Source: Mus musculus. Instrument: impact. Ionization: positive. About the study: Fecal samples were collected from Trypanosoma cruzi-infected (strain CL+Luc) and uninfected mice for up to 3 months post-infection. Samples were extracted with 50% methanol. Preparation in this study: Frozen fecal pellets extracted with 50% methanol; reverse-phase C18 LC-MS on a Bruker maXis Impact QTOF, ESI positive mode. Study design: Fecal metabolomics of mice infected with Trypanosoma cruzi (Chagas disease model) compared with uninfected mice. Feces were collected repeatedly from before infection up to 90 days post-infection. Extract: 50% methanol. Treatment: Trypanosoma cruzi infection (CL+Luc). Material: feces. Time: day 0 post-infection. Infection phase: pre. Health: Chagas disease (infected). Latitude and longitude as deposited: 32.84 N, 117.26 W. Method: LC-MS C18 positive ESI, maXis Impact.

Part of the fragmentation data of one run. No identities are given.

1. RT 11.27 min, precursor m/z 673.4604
670.457|1.000,
670.211|0.711,
670.708|0.637,
669.953|0.520,
670.955|0.329,
117.098|0.252,
671.208|0.183,
505.339|0.172,
175.138|0.164,
447.288|0.142,
87.050|0.138,
671.451|0.133,
563.382|0.121,
233.178|0.119,
389.253|0.118,
621.425|0.108,
99.087|0.104,
475.309|0.096,
655.389|0.093,
607.401|0.089,
349.183|0.089,
526.346|0.088

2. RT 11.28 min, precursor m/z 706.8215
706.821|1.000,
687.140|0.385,
686.805|0.336,
687.472|0.210,
409.268|0.149,
447.295|0.148,
438.290|0.132,
467.310|0.128,
389.253|0.125,
496.333|0.118,
380.248|0.112,
679.464|0.112,
621.416|0.102,
505.337|0.100,
563.377|0.098,
525.353|0.098,
703.480|0.093,
554.376|0.075,
467.813|0.071,
703.227|0.070,
117.097|0.066,
438.793|0.066

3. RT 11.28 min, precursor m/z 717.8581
447.295|1.000,
489.321|0.939,
467.311|0.924,
117.097|0.894,
438.290|0.875,
402.261|0.847,
373.241|0.836,
460.302|0.803,
409.269|0.792,
431.282|0.790,
433.280|0.757,
679.460|0.725,
563.378|0.717,
665.445|0.707,
505.336|0.684,
380.248|0.677,
621.419|0.657,
175.137|0.652,
389.252|0.613,
491.320|0.584,
496.331|0.579,
607.406|0.542

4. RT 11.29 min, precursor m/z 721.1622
721.162|1.000,
489.325|0.057,
409.270|0.055,
467.311|0.055,
438.292|0.054,
117.097|0.053,
431.284|0.053,
447.296|0.053,
460.304|0.049,
679.462|0.045,
621.421|0.044,
402.260|0.043,
505.337|0.042,
433.278|0.041,
518.345|0.041,
496.334|0.038,
375.238|0.037,
389.255|0.036,
175.138|0.035,
547.365|0.035,
665.446|0.035,
549.360|0.035

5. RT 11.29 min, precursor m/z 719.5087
460.304|1.000,
447.296|0.997,
117.097|0.995,
679.461|0.977,
505.336|0.943,
438.292|0.938,
433.280|0.900,
389.252|0.888,
175.138|0.863,
489.325|0.852,
621.419|0.833,
402.263|0.787,
467.310|0.769,
431.281|0.749,
409.270|0.732,
665.444|0.719,
717.740|0.712,
491.321|0.704,
157.129|0.678,
518.345|0.670,
607.402|0.669,
547.367|0.667

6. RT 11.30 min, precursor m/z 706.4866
706.486|1.000,
687.137|0.096,
438.290|0.089,
409.271|0.088,
505.337|0.087,
686.803|0.085,
447.295|0.082,
467.311|0.077,
679.460|0.076,
389.253|0.075,
621.421|0.073,
496.333|0.070,
563.377|0.056,
380.250|0.053,
117.097|0.051,
175.138|0.049,
438.792|0.046,
687.474|0.046,
525.352|0.039,
467.813|0.039,
233.180|0.038,
680.464|0.036

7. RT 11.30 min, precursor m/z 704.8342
701.815|1.000,
701.481|0.718,
702.149|0.651,
447.295|0.557,
467.311|0.498,
679.462|0.492,
621.420|0.466,
563.377|0.461,
438.291|0.431,
496.332|0.411,
702.485|0.397,
389.253|0.378,
505.337|0.374,
409.270|0.371,
686.802|0.356,
117.098|0.319,
380.247|0.302,
175.138|0.280,
525.352|0.280,
496.837|0.269,
687.140|0.262,
703.226|0.225

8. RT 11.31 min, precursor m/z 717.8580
431.282|1.000,
447.295|0.989,
489.324|0.969,
460.305|0.924,
117.097|0.910,
467.311|0.851,
505.337|0.835,
433.280|0.750,
438.292|0.744,
402.261|0.741,
389.254|0.717,
621.422|0.702,
679.466|0.661,
547.365|0.647,
563.377|0.636,
518.344|0.627,
175.137|0.621,
496.331|0.616,
525.354|0.584,
380.249|0.574,
491.318|0.555,
665.444|0.553

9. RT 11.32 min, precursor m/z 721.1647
721.164|1.000,
431.284|0.056,
460.305|0.051,
467.312|0.051,
447.296|0.050,
489.326|0.048,
117.097|0.048,
496.334|0.045,
438.292|0.045,
679.463|0.044,
433.280|0.040,
563.381|0.039,
621.422|0.039,
665.447|0.039,
505.337|0.038,
389.255|0.037,
409.273|0.037,
607.403|0.035,
175.138|0.034,
491.321|0.033,
402.264|0.033,
518.347|0.032

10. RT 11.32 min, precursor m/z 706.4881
706.489|1.000,
467.312|0.102,
438.291|0.096,
409.271|0.091,
447.298|0.091,
679.463|0.080,
496.334|0.075,
621.421|0.074,
505.338|0.071,
389.255|0.070,
563.380|0.061,
525.355|0.056,
380.250|0.056,
117.097|0.050,
467.813|0.048,
496.836|0.045,
554.376|0.043,
686.807|0.040,
313.203|0.039,
438.795|0.037,
351.230|0.036,
409.773|0.036

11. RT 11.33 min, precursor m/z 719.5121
431.283|1.000,
438.293|0.994,
117.098|0.974,
447.296|0.953,
467.311|0.901,
460.305|0.861,
679.462|0.853,
621.423|0.798,
563.380|0.796,
389.256|0.785,
175.139|0.783,
409.270|0.776,
433.282|0.760,
496.336|0.728,
489.326|0.725,
665.446|0.720,
505.337|0.682,
375.240|0.655,
607.403|0.644,
380.250|0.634,
717.740|0.632,
717.993|0.623

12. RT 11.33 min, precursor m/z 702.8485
467.313|1.000,
438.293|0.989,
409.270|0.954,
447.296|0.938,
679.462|0.912,
389.256|0.831,
621.422|0.793,
505.339|0.781,
496.335|0.771,
563.380|0.724,
117.098|0.600,
380.250|0.590,
525.354|0.581,
467.816|0.520,
175.139|0.472,
700.470|0.427,
438.795|0.423,
700.221|0.417,
496.837|0.410,
554.378|0.403,
525.856|0.401,
371.246|0.382

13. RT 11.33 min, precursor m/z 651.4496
649.440|1.000,
648.433|0.888,
649.938|0.722,
649.189|0.681,
446.288|0.679,
648.930|0.633,
115.082|0.592,
490.318|0.589,
117.099|0.584,
226.956|0.566,
569.379|0.541,
497.328|0.531,
576.389|0.528,
649.690|0.508,
491.322|0.502,
583.396|0.485,
555.375|0.464,
648.678|0.439,
511.335|0.428,
417.276|0.424,
439.288|0.424,
133.094|0.408

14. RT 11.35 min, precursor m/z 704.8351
447.295|1.000,
438.291|0.980,
467.311|0.939,
679.463|0.891,
621.420|0.885,
409.270|0.863,
505.337|0.860,
563.379|0.776,
389.254|0.717,
496.333|0.680,
117.097|0.624,
380.250|0.587,
525.354|0.575,
175.138|0.510,
438.793|0.423,
701.816|0.420,
467.814|0.419,
496.835|0.398,
554.373|0.396,
233.179|0.332,
87.051|0.328,
186.128|0.326

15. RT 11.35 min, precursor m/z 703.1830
438.291|1.000,
447.297|0.988,
679.461|0.858,
467.310|0.830,
409.270|0.810,
496.334|0.796,
389.253|0.771,
505.338|0.738,
621.421|0.738,
380.250|0.688,
563.379|0.610,
525.352|0.561,
117.097|0.542,
175.138|0.506,
438.794|0.470,
700.218|0.433,
701.481|0.426,
467.814|0.402,
409.771|0.374,
554.375|0.370,
496.834|0.369,
700.471|0.356

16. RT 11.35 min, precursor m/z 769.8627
769.861|1.000,
417.268|0.057,
446.289|0.052,
117.098|0.051,
475.310|0.050,
496.335|0.050,
721.168|0.045,
175.138|0.042,
505.334|0.041,
447.296|0.040,
720.830|0.040,
438.293|0.039,
504.335|0.037,
157.127|0.037,
467.313|0.035,
405.250|0.034,
226.957|0.034,
463.293|0.033,
388.247|0.033,
563.378|0.033,
87.051|0.032,
562.372|0.032

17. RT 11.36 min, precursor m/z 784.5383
784.538|1.000,
117.098|0.056,
99.088|0.049,
175.137|0.049,
526.343|0.047,
438.291|0.044,
737.503|0.042,
505.337|0.042,
447.295|0.042,
467.312|0.041,
468.304|0.041,
409.272|0.038,
157.129|0.036,
380.250|0.032,
621.423|0.031,
679.458|0.031,
555.364|0.031,
439.280|0.030,
410.262|0.029,
613.405|0.029,
497.322|0.029,
391.237|0.027

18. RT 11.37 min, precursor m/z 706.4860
706.487|1.000,
447.294|0.086,
438.290|0.086,
467.312|0.085,
679.462|0.074,
496.332|0.073,
505.336|0.069,
409.270|0.066,
621.419|0.066,
563.378|0.060,
389.253|0.060,
525.353|0.052,
380.248|0.051,
117.097|0.046,
467.813|0.039,
496.835|0.036,
438.793|0.036,
554.373|0.036,
175.138|0.034,
186.129|0.034,
409.772|0.032,
525.855|0.028

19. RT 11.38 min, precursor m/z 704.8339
447.295|1.000,
438.291|0.986,
679.463|0.958,
621.421|0.875,
467.312|0.826,
505.336|0.809,
389.253|0.763,
409.270|0.736,
563.377|0.721,
496.332|0.717,
117.097|0.602,
525.352|0.547,
380.250|0.546,
175.138|0.520,
554.373|0.425,
525.855|0.390,
438.793|0.383,
467.810|0.367,
409.772|0.355,
351.229|0.351,
496.834|0.343,
186.130|0.339

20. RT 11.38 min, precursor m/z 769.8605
769.860|1.000,
99.087|0.049,
504.326|0.048,
446.290|0.044,
447.296|0.043,
563.376|0.040,
117.097|0.039,
496.330|0.037,
533.352|0.036,
721.164|0.035,
505.335|0.035,
417.266|0.035,
175.139|0.034,
475.308|0.032,
737.503|0.032,
405.248|0.032,
380.249|0.031,
409.270|0.031,
753.500|0.031,
389.253|0.030,
226.954|0.030,
388.244|0.030

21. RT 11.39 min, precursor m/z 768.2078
117.097|1.000,
764.850|0.725,
533.350|0.673,
721.164|0.667,
504.331|0.652,
175.138|0.608,
475.310|0.596,
446.288|0.593,
409.268|0.545,
157.128|0.536,
765.524|0.522,
621.421|0.521,
417.267|0.521,
765.193|0.519,
737.503|0.508,
563.378|0.468,
753.503|0.467,
679.463|0.458,
496.328|0.453,
505.338|0.453,
115.081|0.438,
226.955|0.431

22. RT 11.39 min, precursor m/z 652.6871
652.687|1.000,
489.319|0.053,
175.137|0.051,
460.302|0.051,
409.273|0.048,
496.329|0.043,
393.204|0.041,
438.292|0.040,
576.379|0.036,
649.422|0.036,
133.091|0.036,
117.097|0.036,
467.304|0.035,
562.374|0.035,
424.277|0.033,
453.293|0.033,
402.266|0.032,
461.291|0.032,
417.262|0.031,
518.340|0.031,
511.334|0.030,
512.332|0.030

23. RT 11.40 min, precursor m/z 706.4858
706.487|1.000,
447.295|0.081,
438.291|0.075,
467.312|0.074,
409.270|0.072,
679.461|0.068,
496.331|0.064,
505.336|0.063,
621.418|0.062,
389.253|0.057,
563.377|0.056,
525.353|0.053,
380.250|0.049,
117.097|0.046,
438.792|0.039,
467.814|0.035,
175.138|0.034,
554.374|0.034,
409.771|0.033,
525.854|0.030,
496.834|0.030,
186.129|0.029

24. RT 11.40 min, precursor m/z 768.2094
117.097|1.000,
475.308|0.976,
505.337|0.842,
388.249|0.818,
175.139|0.807,
721.162|0.780,
446.288|0.758,
737.508|0.731,
504.328|0.725,
447.295|0.685,
621.418|0.660,
679.464|0.657,
233.178|0.654,
405.249|0.650,
99.087|0.611,
438.292|0.601,
764.856|0.588,
157.129|0.580,
417.269|0.578,
620.415|0.560,
563.376|0.553,
765.185|0.551

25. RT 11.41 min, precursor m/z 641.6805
641.681|1.000,
496.338|0.065,
117.097|0.056,
460.302|0.043,
446.288|0.041,
468.304|0.039,
605.401|0.037,
424.278|0.037,
89.067|0.036,
409.272|0.036,
419.264|0.035,
389.238|0.035,
467.307|0.032,
525.344|0.032,
563.871|0.031,
133.092|0.031,
417.263|0.031,
431.281|0.031,
540.361|0.031,
438.290|0.031,
555.368|0.030,
391.235|0.030

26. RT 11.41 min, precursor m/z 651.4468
648.426|1.000,
649.421|0.968,
409.270|0.828,
389.244|0.782,
525.354|0.774,
447.294|0.764,
489.321|0.732,
496.326|0.701,
497.322|0.634,
621.412|0.602,
648.927|0.574,
380.244|0.570,
117.097|0.549,
505.330|0.542,
554.371|0.521,
547.358|0.518,
99.088|0.507,
468.301|0.503,
175.136|0.497,
344.211|0.497,
331.195|0.490,
454.299|0.486

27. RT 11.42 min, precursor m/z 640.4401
177.118|1.000,
453.298|0.895,
569.380|0.834,
460.303|0.707,
409.268|0.643,
395.258|0.628,
540.357|0.620,
637.425|0.605,
638.428|0.590,
87.053|0.579,
541.355|0.579,
389.255|0.560,
512.332|0.553,
402.264|0.549,
577.375|0.538,
467.318|0.522,
489.320|0.504,
505.327|0.500,
490.317|0.485,
424.278|0.481,
438.294|0.470,
533.344|0.462

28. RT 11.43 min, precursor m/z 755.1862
755.185|1.000,
706.487|0.073,
706.155|0.061,
482.317|0.057,
409.271|0.056,
706.819|0.053,
511.338|0.051,
467.312|0.050,
117.096|0.046,
453.296|0.045,
540.359|0.044,
438.291|0.043,
679.461|0.043,
505.336|0.043,
563.380|0.042,
175.138|0.042,
737.503|0.042,
395.253|0.041,
419.263|0.041,
621.416|0.040,
424.277|0.039,
709.473|0.036

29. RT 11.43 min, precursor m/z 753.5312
706.488|1.000,
750.509|0.804,
453.295|0.750,
706.151|0.701,
117.098|0.653,
706.820|0.650,
467.315|0.553,
482.316|0.535,
750.848|0.458,
175.137|0.454,
496.335|0.450,
511.337|0.442,
737.504|0.436,
419.264|0.435,
505.336|0.434,
477.308|0.422,
409.270|0.414,
424.278|0.411,
679.464|0.407,
750.181|0.406,
709.470|0.393,
438.290|0.387

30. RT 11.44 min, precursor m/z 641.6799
641.681|1.000,
511.334|0.055,
467.311|0.051,
496.335|0.049,
447.282|0.046,
389.247|0.041,
438.289|0.040,
505.330|0.040,
395.252|0.039,
496.831|0.039,
547.363|0.038,
617.411|0.037,
504.329|0.036,
460.308|0.036,
489.320|0.036,
639.394|0.036,
628.412|0.035,
621.424|0.033,
431.272|0.033,
410.266|0.033,
99.087|0.032,
540.363|0.032

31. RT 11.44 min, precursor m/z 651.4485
648.438|1.000,
409.276|0.697,
649.438|0.556,
453.287|0.465,
467.313|0.451,
554.373|0.424,
525.353|0.396,
389.242|0.392,
157.128|0.383,
99.087|0.376,
509.292|0.362,
351.222|0.355,
393.213|0.353,
117.095|0.349,
175.138|0.335,
447.291|0.326,
585.373|0.323,
583.904|0.321,
648.675|0.321,
469.289|0.310,
460.308|0.308,
402.261|0.303

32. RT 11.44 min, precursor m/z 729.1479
706.488|1.000,
706.152|0.829,
706.821|0.659,
707.157|0.380,
725.493|0.191,
725.831|0.181,
707.490|0.153,
726.166|0.146,
727.476|0.092,
711.225|0.074,
726.491|0.069,
117.097|0.046,
710.971|0.040

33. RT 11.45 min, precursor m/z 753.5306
750.509|1.000,
706.483|0.996,
706.152|0.878,
117.097|0.865,
175.138|0.799,
438.289|0.748,
496.329|0.746,
511.337|0.711,
706.821|0.693,
621.419|0.690,
453.295|0.686,
447.293|0.681,
563.379|0.677,
709.469|0.637,
482.317|0.629,
505.334|0.613,
424.275|0.602,
737.503|0.581,
679.459|0.578,
99.087|0.548,
535.346|0.542,
453.794|0.538

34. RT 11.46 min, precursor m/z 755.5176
755.519|1.000,
424.274|0.077,
453.296|0.076,
438.289|0.071,
706.485|0.066,
482.317|0.063,
496.333|0.059,
395.255|0.059,
467.312|0.059,
679.459|0.058,
511.335|0.056,
117.098|0.055,
447.292|0.053,
706.820|0.053,
409.270|0.053,
706.150|0.052,
389.255|0.046,
453.798|0.045,
380.249|0.044,
737.500|0.044,
540.357|0.042,
482.819|0.042

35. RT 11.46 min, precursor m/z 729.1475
706.485|1.000,
706.151|0.952,
706.820|0.661,
707.155|0.389,
725.494|0.318,
725.831|0.301,
726.166|0.233,
707.488|0.165,
726.502|0.103,
727.473|0.070,
707.828|0.049

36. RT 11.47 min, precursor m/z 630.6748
630.674|1.000,
226.954|0.141,
518.347|0.061,
158.971|0.059,
409.273|0.056,
431.288|0.042,
496.330|0.041,
526.343|0.040,
555.374|0.039,
489.327|0.039,
90.984|0.036,
438.292|0.034,
629.101|0.034,
396.245|0.034,
402.266|0.034,
525.341|0.033,
380.252|0.032,
460.810|0.032,
628.415|0.031,
373.240|0.031,
497.318|0.031,
491.319|0.030

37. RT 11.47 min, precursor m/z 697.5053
409.269|1.000,
447.294|1.000,
117.097|0.969,
438.289|0.930,
467.311|0.916,
175.139|0.779,
679.461|0.775,
496.334|0.682,
380.250|0.650,
563.380|0.646,
389.255|0.636,
695.230|0.603,
505.338|0.592,
621.419|0.592,
233.179|0.574,
496.837|0.481,
525.353|0.471,
351.228|0.468,
695.477|0.424,
695.727|0.401,
157.128|0.393,
467.814|0.368

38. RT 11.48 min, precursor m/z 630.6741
630.672|1.000,
226.956|0.128,
158.968|0.097,
489.324|0.047,
496.334|0.047,
467.302|0.047,
447.302|0.046,
475.306|0.039,
117.097|0.039,
431.277|0.038,
433.273|0.038,
438.293|0.038,
541.345|0.033,
409.772|0.031,
525.352|0.029,
628.423|0.029,
497.327|0.027,
576.381|0.027,
621.418|0.026,
389.250|0.025,
380.248|0.024,
410.270|0.024

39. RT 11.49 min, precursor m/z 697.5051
447.293|1.000,
438.289|0.776,
496.332|0.741,
389.254|0.666,
117.097|0.663,
409.270|0.588,
505.337|0.573,
679.457|0.550,
563.377|0.524,
380.249|0.484,
621.421|0.476,
695.722|0.449,
695.473|0.435,
467.310|0.435,
175.138|0.430,
496.836|0.416,
695.971|0.404,
695.228|0.368,
157.128|0.356,
467.813|0.333,
438.789|0.332,
525.354|0.312

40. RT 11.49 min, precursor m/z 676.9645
674.699|1.000,
674.453|0.910,
674.951|0.709,
675.451|0.643,
675.200|0.508,
117.097|0.380,
554.368|0.303,
505.319|0.295,
409.269|0.255,
453.300|0.254,
606.404|0.249,
565.356|0.247,
504.328|0.242,
177.117|0.240,
468.300|0.239,
446.290|0.229,
676.971|0.229,
381.235|0.226,
439.277|0.223,
438.288|0.222,
410.260|0.213,
642.928|0.212

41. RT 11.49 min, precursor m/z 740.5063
740.508|1.000,
721.162|0.090,
720.824|0.088,
737.498|0.073,
460.300|0.066,
467.308|0.066,
738.505|0.065,
117.097|0.059,
438.288|0.059,
738.760|0.059,
518.344|0.057,
409.266|0.054,
402.260|0.053,
723.482|0.052,
505.333|0.049,
157.128|0.049,
721.492|0.048,
489.326|0.048,
447.293|0.048,
496.331|0.047,
563.377|0.046,
431.284|0.041

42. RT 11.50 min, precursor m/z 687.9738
686.120|1.000,
117.098|0.865,
670.208|0.856,
685.454|0.832,
175.138|0.790,
685.955|0.725,
686.444|0.706,
563.371|0.657,
686.472|0.655,
679.457|0.653,
505.337|0.578,
685.703|0.550,
87.050|0.534,
177.116|0.527,
431.276|0.522,
467.314|0.522,
409.262|0.518,
496.331|0.510,
669.954|0.510,
438.287|0.508,
490.303|0.504,
670.449|0.494

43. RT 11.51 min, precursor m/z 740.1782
740.175|1.000,
737.504|0.074,
431.282|0.074,
738.508|0.073,
438.291|0.066,
679.461|0.064,
496.332|0.064,
117.098|0.061,
402.264|0.060,
525.354|0.059,
447.296|0.059,
467.315|0.057,
433.280|0.056,
518.346|0.056,
175.139|0.055,
460.301|0.055,
409.271|0.054,
665.449|0.054,
438.794|0.054,
380.251|0.052,
723.489|0.052,
489.323|0.052

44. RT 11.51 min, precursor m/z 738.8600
735.841|1.000,
735.499|0.753,
736.176|0.689,
467.313|0.627,
447.295|0.571,
736.498|0.524,
489.325|0.509,
525.355|0.505,
117.097|0.480,
438.288|0.458,
460.302|0.443,
721.165|0.432,
496.330|0.426,
518.345|0.414,
175.139|0.412,
491.325|0.398,
736.736|0.367,
621.418|0.357,
505.338|0.349,
380.251|0.349,
409.270|0.339,
433.282|0.339

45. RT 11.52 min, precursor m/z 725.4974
725.497|1.000,
706.486|0.807,
706.151|0.703,
706.825|0.492,
721.830|0.369,
722.165|0.197,
707.156|0.180,
722.484|0.138,
721.497|0.121,
447.290|0.097,
707.490|0.095,
679.463|0.092,
175.140|0.089,
722.229|0.089,
496.337|0.089,
467.311|0.086,
438.291|0.083,
409.272|0.079,
380.251|0.079,
621.421|0.077,
525.354|0.074,
706.733|0.073

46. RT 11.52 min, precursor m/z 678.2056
678.206|1.000,
675.454|0.096,
674.699|0.089,
388.246|0.062,
504.328|0.061,
475.307|0.060,
117.097|0.059,
674.956|0.058,
417.266|0.057,
623.404|0.055,
157.128|0.054,
439.277|0.053,
519.337|0.052,
555.371|0.050,
497.327|0.049,
468.305|0.049,
548.360|0.048,
490.317|0.047,
133.092|0.047,
577.382|0.046,
671.448|0.046,
409.265|0.045

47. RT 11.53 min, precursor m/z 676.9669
674.445|1.000,
674.700|0.982,
675.450|0.871,
468.303|0.588,
175.138|0.568,
526.342|0.531,
117.097|0.500,
674.955|0.500,
417.267|0.495,
525.351|0.493,
438.293|0.446,
555.358|0.444,
675.200|0.421,
133.093|0.418,
410.258|0.375,
497.329|0.358,
674.200|0.358,
584.386|0.350,
391.236|0.346,
621.410|0.335,
381.236|0.333,
409.265|0.330

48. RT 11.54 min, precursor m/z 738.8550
117.096|1.000,
460.302|0.975,
467.312|0.878,
679.460|0.875,
438.288|0.871,
175.138|0.858,
735.830|0.762,
431.285|0.761,
563.375|0.732,
736.496|0.726,
447.293|0.708,
735.490|0.703,
505.334|0.685,
489.324|0.677,
525.357|0.658,
409.272|0.653,
665.447|0.651,
389.255|0.637,
723.488|0.617,
496.332|0.612,
736.168|0.577,
736.742|0.564

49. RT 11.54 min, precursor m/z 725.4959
725.496|1.000,
706.485|0.416,
706.152|0.355,
706.822|0.281,
721.829|0.190,
467.311|0.123,
447.295|0.110,
409.270|0.100,
438.289|0.095,
707.155|0.093,
496.332|0.091,
679.464|0.085,
87.051|0.084,
722.480|0.081,
117.096|0.080,
621.420|0.079,
722.163|0.069,
380.249|0.068,
525.353|0.068,
505.336|0.066,
496.833|0.064,
563.375|0.063

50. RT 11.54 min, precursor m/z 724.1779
721.161|1.000,
721.497|0.604,
720.826|0.564,
721.831|0.323,
706.486|0.310,
706.150|0.303,
722.165|0.130,
706.821|0.122,
467.311|0.111,
447.294|0.106,
409.268|0.104,
438.288|0.097,
621.417|0.094,
679.460|0.090,
496.332|0.087,
722.485|0.087,
389.255|0.080,
563.379|0.078,
505.336|0.073,
175.138|0.072,
233.179|0.070,
87.051|0.066

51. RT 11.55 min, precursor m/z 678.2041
678.204|1.000,
675.448|0.066,
526.344|0.065,
497.320|0.059,
541.343|0.053,
468.304|0.053,
454.292|0.052,
504.329|0.049,
439.277|0.049,
675.956|0.049,
674.709|0.048,
496.329|0.047,
388.248|0.047,
674.952|0.046,
461.293|0.045,
475.312|0.045,
417.269|0.044,
540.358|0.043,
446.285|0.043,
89.066|0.043,
424.274|0.042,
511.333|0.042

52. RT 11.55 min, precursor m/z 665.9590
226.955|1.000,
663.690|0.954,
663.439|0.747,
663.946|0.735,
665.955|0.684,
664.192|0.553,
475.309|0.423,
664.444|0.406,
117.098|0.372,
447.297|0.372,
496.331|0.372,
446.283|0.365,
438.292|0.361,
562.369|0.350,
525.350|0.336,
467.309|0.291,
87.051|0.289,
505.332|0.289,
533.344|0.286,
540.365|0.283,
577.376|0.282,
417.266|0.259

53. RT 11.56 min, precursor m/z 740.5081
740.508|1.000,
460.303|0.056,
467.311|0.053,
431.282|0.051,
447.293|0.049,
737.497|0.047,
438.290|0.045,
525.351|0.043,
402.260|0.042,
496.332|0.042,
489.323|0.041,
563.376|0.040,
518.344|0.040,
117.097|0.039,
409.268|0.037,
433.279|0.037,
738.509|0.037,
380.249|0.037,
175.137|0.036,
723.483|0.035,
389.254|0.035,
621.416|0.034

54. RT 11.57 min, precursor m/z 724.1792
721.158|1.000,
720.826|0.770,
721.492|0.656,
706.484|0.380,
706.152|0.378,
721.830|0.337,
447.295|0.266,
679.459|0.264,
409.269|0.263,
467.309|0.219,
505.334|0.212,
438.288|0.206,
496.330|0.198,
621.418|0.198,
563.375|0.191,
117.097|0.186,
389.251|0.179,
706.819|0.158,
380.247|0.156,
87.051|0.153,
525.354|0.137,
438.793|0.134

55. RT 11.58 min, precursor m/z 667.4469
667.445|1.000,
496.329|0.103,
226.956|0.096,
663.940|0.090,
417.264|0.084,
475.303|0.070,
504.335|0.069,
388.240|0.067,
554.367|0.065,
117.095|0.062,
467.307|0.061,
562.369|0.061,
409.273|0.059,
489.319|0.057,
454.289|0.056,
461.293|0.056,
389.250|0.055,
583.891|0.054,
87.050|0.054,
438.293|0.050,
511.331|0.050,
403.255|0.049

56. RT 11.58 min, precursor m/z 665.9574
226.956|1.000,
663.943|0.811,
663.445|0.769,
525.348|0.737,
665.956|0.661,
663.691|0.635,
583.389|0.490,
388.247|0.475,
117.096|0.458,
438.291|0.454,
133.090|0.445,
446.291|0.417,
405.251|0.410,
496.328|0.392,
664.440|0.392,
467.307|0.384,
475.307|0.333,
175.139|0.321,
81.038|0.315,
533.348|0.304,
461.291|0.301,
591.387|0.296

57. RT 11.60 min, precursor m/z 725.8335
725.835|1.000,
438.292|0.098,
467.311|0.081,
706.154|0.077,
409.271|0.075,
706.487|0.072,
496.333|0.070,
447.295|0.069,
505.336|0.062,
679.461|0.060,
621.419|0.056,
389.253|0.055,
525.357|0.055,
563.377|0.051,
380.250|0.049,
409.772|0.042,
117.096|0.040,
706.819|0.039,
496.834|0.038,
467.813|0.038,
525.856|0.038,
438.791|0.037

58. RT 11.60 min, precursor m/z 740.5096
740.511|1.000,
460.306|0.051,
737.501|0.048,
467.311|0.048,
409.271|0.044,
496.333|0.041,
438.290|0.040,
489.324|0.040,
447.294|0.038,
431.284|0.037,
117.097|0.036,
679.466|0.035,
518.346|0.035,
402.264|0.034,
433.282|0.034,
723.490|0.034,
547.367|0.033,
738.509|0.032,
525.354|0.031,
563.379|0.030,
489.829|0.029,
491.319|0.029

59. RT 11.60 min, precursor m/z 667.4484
667.448|1.000,
226.957|0.152,
467.313|0.081,
409.273|0.064,
533.350|0.064,
431.281|0.062,
562.370|0.061,
583.394|0.061,
525.352|0.058,
453.297|0.057,
504.331|0.056,
562.876|0.055,
175.140|0.054,
461.297|0.051,
504.838|0.051,
583.908|0.051,
158.969|0.051,
555.366|0.051,
505.336|0.050,
389.253|0.049,
395.254|0.049,
89.068|0.049

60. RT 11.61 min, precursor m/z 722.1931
438.291|1.000,
467.313|0.837,
409.269|0.787,
496.333|0.776,
447.294|0.737,
505.337|0.694,
679.462|0.692,
621.422|0.664,
389.256|0.622,
380.249|0.603,
117.098|0.539,
525.353|0.513,
563.379|0.499,
554.376|0.459,
438.793|0.422,
467.814|0.422,
175.138|0.390,
409.771|0.378,
496.834|0.345,
525.855|0.326,
371.243|0.306,
583.397|0.304

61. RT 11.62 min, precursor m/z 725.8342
725.835|1.000,
438.292|0.098,
409.269|0.076,
679.463|0.074,
496.334|0.070,
467.311|0.069,
447.294|0.068,
389.254|0.058,
621.421|0.058,
525.353|0.053,
505.336|0.051,
563.379|0.049,
380.250|0.046,
117.097|0.046,
438.791|0.045,
467.814|0.043,
554.374|0.042,
496.834|0.037,
525.853|0.037,
409.770|0.036,
706.486|0.033,
175.138|0.033

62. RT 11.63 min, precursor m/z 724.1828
467.313|1.000,
447.297|0.959,
438.291|0.943,
679.461|0.838,
505.336|0.814,
409.270|0.797,
496.333|0.778,
563.378|0.762,
621.421|0.729,
389.255|0.708,
380.249|0.685,
175.139|0.637,
525.355|0.620,
117.097|0.595,
554.372|0.551,
721.163|0.476,
467.816|0.447,
438.793|0.446,
721.498|0.438,
496.835|0.433,
186.130|0.396,
525.856|0.387

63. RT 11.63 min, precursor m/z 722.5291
438.290|1.000,
496.332|0.796,
409.271|0.795,
447.295|0.739,
467.312|0.734,
679.461|0.624,
563.377|0.584,
505.335|0.564,
621.420|0.558,
389.256|0.533,
525.355|0.523,
117.097|0.505,
380.250|0.458,
175.138|0.453,
496.835|0.433,
554.375|0.417,
467.812|0.384,
438.792|0.380,
720.828|0.339,
583.394|0.321,
409.773|0.287,
525.854|0.281
